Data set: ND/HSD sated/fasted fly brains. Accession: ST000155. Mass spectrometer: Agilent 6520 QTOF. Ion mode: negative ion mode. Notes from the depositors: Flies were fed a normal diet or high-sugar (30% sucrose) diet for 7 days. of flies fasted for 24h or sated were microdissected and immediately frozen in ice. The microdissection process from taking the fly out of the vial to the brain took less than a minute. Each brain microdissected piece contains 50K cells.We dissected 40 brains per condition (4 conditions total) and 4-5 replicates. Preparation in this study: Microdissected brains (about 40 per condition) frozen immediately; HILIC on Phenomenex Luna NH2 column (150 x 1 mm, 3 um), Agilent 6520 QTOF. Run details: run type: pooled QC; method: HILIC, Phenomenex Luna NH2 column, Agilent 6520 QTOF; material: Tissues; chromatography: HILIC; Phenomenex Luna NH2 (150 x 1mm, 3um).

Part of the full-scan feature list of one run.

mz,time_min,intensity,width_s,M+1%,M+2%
651.553,11.88,9.8e2,10,-,-
318.929,11.88,9.5e2,15,-,-
858.388,11.88,8.7e2,19,-,-
1090.199,11.88,8.4e2,19,-,-
997.271,11.88,7.8e2,12,-,-
1036.238,11.88,7.5e2,21,-,-
739.483,11.88,7.5e2,12,-,-
1084.211,11.88,7.3e2,26,-,-
968.302,11.90,2.0e3,29,-,-
1032.246,11.90,1.6e3,27,-,-
880.030,11.90,1.2e3,54,-,-
983.994,11.90,1.1e3,7,-,-
958.974,11.90,9.2e2,8,-,-
1034.245,11.90,9.1e2,29,-,-
1146.165,11.90,8.4e2,18,-,-
1092.196,11.90,8.3e2,20,-,-
646.545,11.90,8.1e2,8,-,-
1148.156,11.90,7.7e2,31,62,-
914.340,11.91,1.6e3,28,-,-
1024.260,11.91,1.1e3,29,-,-
940.324,11.91,8.3e2,28,-,-
916.340,11.91,8.1e2,24,-,-
674.540,11.93,2.1e3,22,-,-
710.999,11.93,1.9e3,17,-,-
791.477,11.93,1.6e3,23,-,-
648.562,11.93,1.6e3,14,-,-
793.462,11.93,1.5e3,8,-,-
966.304,11.93,1.5e3,30,-,-
260.963,11.93,1.1e3,10,-,-
814.409,11.93,1.1e3,15,-,-
589.606,11.93,9.7e2,16,-,-
626.571,11.93,8.4e2,14,-,-
1001.271,11.93,7.4e2,22,-,-
382.762,11.95,2.4e3,14,-,-
970.298,11.95,2.3e3,27,40,-
1030.248,11.95,2.2e3,29,31,-
649.554,11.95,1.8e3,18,-,-
910.344,11.95,1.7e3,30,62,-
824.414,11.95,1.7e3,9,-,-
850.399,11.95,1.6e3,21,-,-
682.527,11.95,1.6e3,22,-,-
252.876,11.95,1.5e3,7,-,-
647.558,11.95,1.4e3,21,-,-
823.414,11.95,1.4e3,25,-,-
766.461,11.95,1.3e3,16,78,-
207.113,11.95,1.1e3,5,-,-
580.592,11.95,1.1e3,14,-,-
450.705,11.95,9.6e2,19,-,-
591.599,11.95,9.1e2,21,-,-
976.289,11.95,8.9e2,26,-,-
913.346,11.95,8.5e2,19,-,-
880.375,11.95,8.4e2,11,-,-
366.795,11.95,8.1e2,5,-,-
247.024,11.95,7.7e2,7,-,-
733.485,11.95,7.5e2,10,-,-
592.602,11.95,7.4e2,10,-,-
854.391,11.96,2.5e3,30,-,-
332.959,11.96,1.9e3,19,-,-
258.891,11.96,1.6e3,7,-,-
808.416,11.96,1.5e3,21,-,-
619.579,11.96,1.5e3,14,-,-
764.473,11.96,1.3e3,12,-,-
1086.207,11.96,1.3e3,25,-,-
802.428,11.96,1.2e3,17,57,74
806.419,11.96,1.1e3,20,-,-
969.301,11.96,1.0e3,16,-,-
132.961,11.96,8.7e2,36,-,-
694.503,11.96,8.4e2,10,-,-
973.301,11.96,7.3e2,13,-,-
1028.252,11.98,2.5e3,28,-,-
578.594,11.98,1.9e3,12,-,-
508.661,11.98,1.7e3,14,-,-
274.836,11.98,1.4e3,17,-,-
826.415,11.98,1.2e3,18,-,-
998.273,11.98,1.1e3,14,-,-
853.398,11.98,9.8e2,10,-,-
1147.153,11.98,9.4e2,12,-,-
788.452,11.98,9.1e2,8,-,-
268.992,11.98,8.0e2,12,-,-
675.536,11.98,7.8e2,14,-,-
576.597,12.01,2.3e3,14,-,-
96.960,12.01,2.1e3,28,-,-
1026.255,12.01,2.0e3,27,44,-
810.414,12.01,1.9e3,19,-,-
812.409,12.01,1.8e3,20,-,-
574.599,12.01,1.8e3,14,-,-
247.085,12.01,1.5e3,7,-,-
795.447,12.01,1.5e3,21,-,-
460.685,12.01,1.4e3,14,-,-
331.963,12.01,1.2e3,20,-,-
974.294,12.01,1.2e3,29,-,-
884.365,12.01,1.2e3,26,56,46
636.548,12.01,1.1e3,10,-,-
458.690,12.01,1.1e3,18,-,-
742.480,12.01,8.3e2,10,-,-
1144.162,12.01,8.3e2,30,-,-
380.956,12.01,8.0e2,7,-,-
860.386,12.01,7.9e2,6,-,-
744.473,12.01,7.3e2,14,-,-
972.295,12.03,2.2e3,29,-,-
382.720,12.06,2.4e3,7,-,-
649.527,12.06,1.5e3,7,-,-
248.836,12.06,1.3e3,7,-,-
679.506,12.06,1.3e3,7,-,-
212.021,12.06,1.2e3,7,-,-
825.400,12.06,1.2e3,7,-,-
791.459,12.06,1.1e3,7,-,-
647.527,12.06,1.1e3,7,-,-
619.548,12.06,1.1e3,7,-,-
450.665,12.06,9.7e2,9,-,-
132.920,12.06,8.2e2,7,-,-
566.581,12.08,2.5e3,7,-,-
738.459,12.08,2.2e3,7,-,-
259.921,12.08,2.0e3,7,-,-
518.251,12.08,2.0e3,7,-,-
812.394,12.08,1.8e3,7,-,-
508.623,12.08,1.7e3,7,-,-
232.922,12.08,1.7e3,7,-,-
574.565,12.08,1.6e3,7,-,-
677.509,12.08,1.5e3,7,-,-
175.043,12.08,1.4e3,7,-,-
740.457,12.08,1.4e3,7,-,-
737.463,12.08,1.2e3,7,-,-
814.389,12.08,1.1e3,7,-,-
853.383,12.08,1.0e3,7,-,-
522.598,12.08,7.4e2,7,-,-
576.563,12.10,2.4e3,7,-,-
96.922,12.10,2.2e3,7,-,-
578.560,12.10,2.1e3,7,-,-
808.399,12.10,1.9e3,7,-,-
624.540,12.10,1.8e3,7,-,-
460.646,12.10,1.5e3,9,-,-
208.933,12.10,1.5e3,7,-,-
793.438,12.10,1.4e3,7,-,-
856.374,12.10,1.4e3,7,-,-
806.399,12.10,1.1e3,7,-,-
850.385,12.10,1.1e3,8,-,-
390.708,12.10,1.1e3,7,-,-
858.373,12.10,7.4e2,7,-,-
942.318,12.11,7.8e2,16,-,-
382.762,12.13,2.5e3,5,-,-
154.922,12.13,2.4e3,6,-,-
332.958,12.13,1.8e3,5,-,-
259.964,12.13,1.5e3,5,-,-
331.962,12.13,1.2e3,5,-,-
822.405,12.15,8.4e2,8,-,-
257.968,12.16,2.3e3,5,-,-
789.482,12.16,1.1e3,5,-,-
787.484,12.16,1.0e3,5,-,-
212.063,12.16,9.3e2,11,-,-
484.706,12.18,1.5e3,5,-,-
426.747,12.18,1.5e3,6,-,-
711.503,12.18,8.0e2,16,-,-
490.721,12.20,2.4e3,5,-,-
492.716,12.20,2.3e3,6,-,-
432.764,12.20,2.0e3,5,-,-
608.628,12.20,2.0e3,4,-,-
434.761,12.20,1.9e3,4,-,-
374.807,12.20,1.8e3,5,-,-
252.876,12.20,1.7e3,6,-,-
488.719,12.20,1.6e3,4,-,-
316.931,12.20,1.4e3,6,-,-
372.808,12.20,1.2e3,5,-,-
724.006,12.20,9.9e2,19,-,-
456.807,12.20,9.9e2,5,-,-
338.976,12.21,2.8e3,25,-,-
314.853,12.21,2.4e3,7,-,-
538.723,12.21,2.0e3,6,-,-
200.932,12.21,1.8e3,14,-,-
420.976,12.21,1.6e3,17,-,-
472.760,12.21,1.5e3,7,-,-
274.921,12.21,1.5e3,8,-,-
420.894,12.21,1.3e3,8,-,-
260.887,12.21,1.2e3,15,-,-
376.806,12.21,1.1e3,7,-,-
356.844,12.21,1.1e3,9,-,-
430.770,12.21,1.1e3,5,-,-
296.888,12.21,1.0e3,5,-,-
283.307,12.21,9.5e2,29,-,-
171.180,12.21,8.9e2,26,-,-
282.936,12.23,2.1e3,20,-,-
340.975,12.23,1.7e3,13,-,-
256.972,12.23,1.5e3,19,-,-
338.896,12.23,1.5e3,17,-,-
420.816,12.23,1.5e3,12,-,-
380.971,12.23,1.4e3,4,-,-
298.968,12.23,1.3e3,6,-,-
422.892,12.23,1.3e3,15,-,-
478.772,12.23,1.1e3,7,-,-
462.807,12.23,1.1e3,24,-,-
446.853,12.23,9.8e2,5,-,-
436.927,12.23,9.7e2,15,-,-
227.245,12.23,9.2e2,30,-,-
147.024,12.23,9.0e2,10,-,-
522.756,12.23,8.2e2,5,-,-
544.886,12.23,7.6e2,6,-,-
296.969,12.25,2.2e3,21,-,-
484.932,12.25,1.7e3,20,-,-
386.896,12.25,1.5e3,19,-,-
224.978,12.25,1.5e3,20,-,-
446.935,12.25,1.5e3,16,-,-
528.933,12.25,1.4e3,5,-,-
502.891,12.25,1.3e3,16,-,-
422.813,12.25,1.3e3,18,-,-
462.885,12.25,1.2e3,8,-,-
460.969,12.25,1.2e3,19,-,-
422.972,12.25,1.1e3,8,-,-
504.968,12.25,1.1e3,7,-,-
536.731,12.25,1.1e3,8,-,-
444.857,12.25,9.8e2,25,-,-
298.885,12.25,9.5e2,21,-,-
502.809,12.25,8.8e2,14,-,-
584.967,12.25,8.8e2,18,-,-
478.929,12.25,7.7e2,7,-,-
207.112,12.26,1.8e3,30,-,-
378.971,12.26,1.8e3,13,-,-
362.858,12.26,1.4e3,25,-,-
468.897,12.26,1.3e3,24,-,-
283.018,12.26,1.3e3,21,-,-
504.891,12.26,1.2e3,6,-,-
528.770,12.26,1.2e3,10,-,-
240.926,12.26,1.2e3,25,-,-
598.981,12.26,9.5e2,4,-,-
634.886,12.26,8.6e2,5,-,-
460.812,12.26,8.3e2,10,-,-
634.729,12.26,7.4e2,5,-,-
551.061,12.28,2.6e3,24,-,-
485.013,12.28,2.0e3,16,-,-
306.069,12.28,1.7e3,26,-,-
470.979,12.28,1.6e3,24,-,-
320.934,12.28,1.3e3,15,-,-
502.972,12.28,1.2e3,22,-,-
552.975,12.28,1.2e3,6,-,-
388.892,12.28,9.9e2,14,-,-
462.877,12.28,9.8e2,8,-,-
248.939,12.28,9.3e2,15,-,-
136.977,12.28,8.8e2,22,-,-
690.935,12.28,8.0e2,8,-,-
426.979,12.30,2.7e3,23,-,-
364.936,12.30,2.4e3,22,-,-
388.980,12.30,2.4e3,24,-,-
527.018,12.30,1.9e3,22,-,-
402.934,12.30,1.5e3,17,-,-
208.978,12.30,1.2e3,26,-,-
404.932,12.30,1.1e3,17,-,-
264.970,12.30,9.4e2,19,-,-
609.015,12.30,9.3e2,17,-,-
509.053,12.31,2.6e3,23,-,-
444.939,12.31,2.1e3,25,-,-
526.936,12.31,1.9e3,25,-,-
157.165,12.31,1.9e3,30,-,-
365.018,12.31,1.9e3,23,-,-
633.058,12.31,1.2e3,17,-,-
346.060,12.31,1.2e3,18,-,-
428.971,12.31,1.1e3,19,-,-
446.851,12.31,9.5e2,14,-,-
608.841,12.31,9.1e2,9,-,-
410.863,12.31,9.1e2,10,-,-
322.930,12.31,8.9e2,15,-,-
634.968,12.31,8.7e2,8,-,-
387.986,12.31,8.6e2,14,-,-
692.004,12.31,7.6e2,25,-,-
199.013,12.33,2.7e3,24,-,-
508.975,12.33,2.5e3,19,-,-
127.041,12.33,1.8e3,20,-,-
447.016,12.33,1.4e3,17,-,-
405.013,12.33,1.2e3,25,-,-
608.934,12.33,1.2e3,9,-,-
486.927,12.33,1.1e3,12,-,-
233.968,12.33,1.0e3,17,-,-
526.856,12.33,1.0e3,10,-,-
586.878,12.33,9.6e2,10,-,-
470.896,12.33,9.5e2,17,-,-
460.876,12.33,9.1e2,5,-,-
480.989,12.33,8.3e2,8,-,-
174.000,12.33,8.2e2,22,-,-
529.010,12.33,8.1e2,12,-,-
508.813,12.33,7.8e2,12,-,-
330.945,12.33,7.7e2,5,-,-
292.937,12.35,1.4e3,12,-,-
657.018,12.35,1.3e3,18,-,-
298.964,12.35,1.1e3,5,-,-
405.009,12.35,1.1e3,14,-,-
420.900,12.35,9.1e2,14,-,-
354.907,12.35,9.0e2,8,-,-
214.960,12.35,8.1e2,17,-,-
880.035,12.36,1.2e3,25,-,-
288.949,12.36,1.1e3,20,-,-
632.881,12.36,1.0e3,10,-,-
492.855,12.36,9.0e2,19,-,-
143.147,12.36,8.7e2,17,-,-
155.105,12.36,8.5e2,29,-,-
404.847,12.36,8.5e2,15,-,-
470.816,12.36,8.0e2,26,-,-
274.924,12.36,7.6e2,6,-,-
426.976,12.38,2.5e3,14,-,-
306.980,12.38,2.1e3,20,-,-
323.012,12.38,1.6e3,20,-,-
292.933,12.38,1.4e3,19,-,-
306.897,12.38,1.3e3,21,-,-
200.931,12.38,1.1e3,11,-,-
334.942,12.38,9.8e2,15,-,-
176.968,12.38,8.3e2,21,-,-
697.004,12.38,8.0e2,6,-,-
574.939,12.40,1.7e3,18,-,-
238.929,12.40,1.4e3,25,-,-
412.859,12.40,1.2e3,20,-,-
137.076,12.40,1.0e3,13,-,-
370.914,12.40,1.0e3,18,-,-
201.014,12.40,7.6e2,18,-,-
550.811,12.40,7.5e2,7,-,-
680.976,12.40,7.5e2,12,-,-
672.974,12.40,7.3e2,10,-,-
533.015,12.41,2.7e3,23,-,-
255.277,12.41,1.5e3,30,-,-
615.002,12.41,1.4e3,14,-,-
176.087,12.41,1.4e3,27,-,-
298.967,12.41,9.9e2,17,-,-
412.940,12.41,9.8e2,24,-,-
234.968,12.41,9.5e2,12,-,-
556.823,12.41,8.0e2,8,-,-
341.032,12.43,1.8e3,15,-,-
368.936,12.43,9.8e2,22,-,-
320.937,12.45,1.1e3,9,-,-
248.029,12.45,9.8e2,13,-,-
468.819,12.45,9.0e2,20,-,-
434.903,12.45,8.6e2,22,-,-
542.873,12.45,8.1e2,11,-,-
520.855,12.45,7.6e2,11,-,-
246.941,12.46,2.4e3,22,-,-
304.900,12.46,1.8e3,25,-,-
492.942,12.46,1.8e3,23,-,-
442.939,12.46,8.7e2,13,-,-
706.016,12.48,1.8e3,30,-,-
598.983,12.48,1.3e3,9,-,-
378.972,12.48,1.0e3,8,-,-
354.900,12.48,9.8e2,16,-,-
516.822,12.48,8.5e2,15,-,-
388.889,12.48,7.6e2,4,-,-
230.962,12.48,7.3e2,12,-,-
218.147,12.50,2.7e3,16,-,-
328.943,12.50,2.2e3,23,-,-
410.943,12.50,2.2e3,25,-,-
143.150,12.50,9.0e2,16,-,-
404.850,12.50,7.5e2,7,-,-
384.994,12.50,7.4e2,9,-,-
346.972,12.51,1.3e3,20,-,-
194.982,12.51,1.2e3,24,-,-
450.935,12.51,1.1e3,16,-,-
248.024,12.51,1.0e3,14,-,-
474.977,12.51,9.7e2,16,-,-
546.866,12.51,8.9e2,5,-,-
505.024,12.51,8.5e2,10,-,-
622.934,12.51,7.9e2,7,-,-
458.937,12.51,7.2e2,7,-,-
99.044,12.53,1.5e3,25,-,-
183.048,12.53,1.5e3,25,-,-
165.021,12.53,1.0e3,9,-,-
331.032,12.53,1.0e3,16,-,-
462.891,12.53,9.1e2,7,-,-
458.860,12.53,8.2e2,20,-,-
286.947,12.55,2.2e3,8,-,-
213.057,12.55,7.8e2,7,-,-
983.997,12.56,7.4e2,15,-,-
426.941,12.58,2.3e3,9,-,-
224.934,12.58,1.3e3,8,-,-
402.898,12.58,1.1e3,7,-,-
187.989,12.58,1.1e3,9,-,-
256.928,12.58,1.0e3,9,-,-
208.935,12.58,9.2e2,10,-,-
362.816,12.58,8.7e2,8,-,-
60.018,12.58,8.5e2,17,-,-
412.899,12.58,7.6e2,10,-,-
680.952,12.58,7.3e2,21,-,-
392.977,12.60,1.4e3,14,-,-
330.030,12.60,1.1e3,7,-,-
208.020,12.60,9.5e2,7,-,-
466.990,12.60,9.1e2,20,-,-
232.020,12.63,1.9e3,10,-,-
306.935,12.63,1.7e3,14,-,-
279.059,12.63,1.3e3,10,-,-
94.925,12.63,1.2e3,9,-,-
247.982,12.63,1.1e3,21,-,-
388.026,12.63,1.1e3,21,-,-
354.860,12.63,1.1e3,10,-,-
574.902,12.63,1.1e3,13,-,-
386.855,12.63,1.0e3,22,-,-
248.895,12.63,9.5e2,23,-,-
282.892,12.63,9.4e2,8,-,-
632.944,12.63,8.7e2,17,-,-
338.931,12.63,7.3e2,14,-,-
224.021,12.63,7.3e2,12,-,-
246.898,12.65,2.5e3,60,-,-
362.901,12.65,1.3e3,14,-,-
230.920,12.65,1.2e3,15,-,-
255.979,12.65,1.1e3,7,-,-
171.138,12.65,9.2e2,64,-,-
493.991,12.65,8.8e2,20,-,-
346.929,12.65,8.7e2,16,-,-
213.012,12.65,8.4e2,7,-,-
